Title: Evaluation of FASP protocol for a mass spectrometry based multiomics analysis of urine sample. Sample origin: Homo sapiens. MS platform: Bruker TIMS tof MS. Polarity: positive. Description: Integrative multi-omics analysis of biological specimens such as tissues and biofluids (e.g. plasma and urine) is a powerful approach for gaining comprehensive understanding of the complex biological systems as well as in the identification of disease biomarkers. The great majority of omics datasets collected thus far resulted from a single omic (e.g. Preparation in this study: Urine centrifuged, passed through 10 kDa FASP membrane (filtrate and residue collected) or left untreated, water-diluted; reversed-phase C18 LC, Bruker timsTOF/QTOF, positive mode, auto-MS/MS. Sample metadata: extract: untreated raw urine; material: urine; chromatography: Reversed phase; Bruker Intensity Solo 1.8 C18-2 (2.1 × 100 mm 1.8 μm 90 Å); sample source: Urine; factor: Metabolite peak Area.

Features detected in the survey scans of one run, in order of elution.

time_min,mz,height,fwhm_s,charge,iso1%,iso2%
7.87,626.199,4.6e3,5,1,39,-
7.87,376.181,4.1e3,9,1,28,-
7.87,494.196,3.8e3,8,1,30,-
7.87,473.193,3.5e3,6,-,-,-
7.87,346.254,1.9e3,7,-,-,-
7.87,349.085,1.8e3,9,-,-,-
7.87,467.146,1.7e3,8,-,-,-
7.88,318.223,4.6e3,8,1,25,-
7.88,311.193,3.2e3,6,-,-,-
7.88,239.086,2.6e3,6,-,-,-
7.88,293.135,2.1e3,8,-,-,-
7.88,201.109,1.8e3,9,-,-,-
7.89,329.155,4.5e3,6,1,19,-
7.89,311.144,3.5e3,8,-,-,-
7.89,387.158,3.1e3,11,-,-,-
7.89,399.121,2.7e3,15,-,-,-
7.89,369.234,2.1e3,4,-,-,-
7.89,193.120,1.9e3,9,-,-,-
7.90,306.166,3.6e3,6,1,28,-
7.90,208.092,3.4e3,8,1,22,-
7.90,427.152,2.6e3,10,-,-,-
7.90,393.111,2.5e3,8,-,-,-
7.90,405.161,1.8e3,3,-,-,-
7.90,331.186,1.8e3,6,-,-,-
7.91,313.175,1.9e3,6,-,-,-
7.91,333.201,1.8e3,6,-,-,-
7.92,559.135,3.3e3,8,1,35,-
7.92,202.141,2.8e3,6,-,-,-
7.92,259.140,1.8e3,8,-,-,-
7.93,537.153,4.8e3,7,1,30,-
7.93,385.142,4.6e3,12,1,23,-
7.93,271.150,2.1e3,31,-,-,-
7.93,229.188,1.9e3,5,-,-,-
7.93,257.077,1.9e3,8,-,-,-
7.93,301.114,1.8e3,7,-,-,-
7.94,479.185,9.5e3,7,-,-,-
7.94,303.155,8.0e3,7,1,34,-
7.94,509.232,4.4e3,7,1,34,-
7.94,501.167,4.4e3,7,1,33,13
7.94,491.221,1.9e3,6,1,38,-
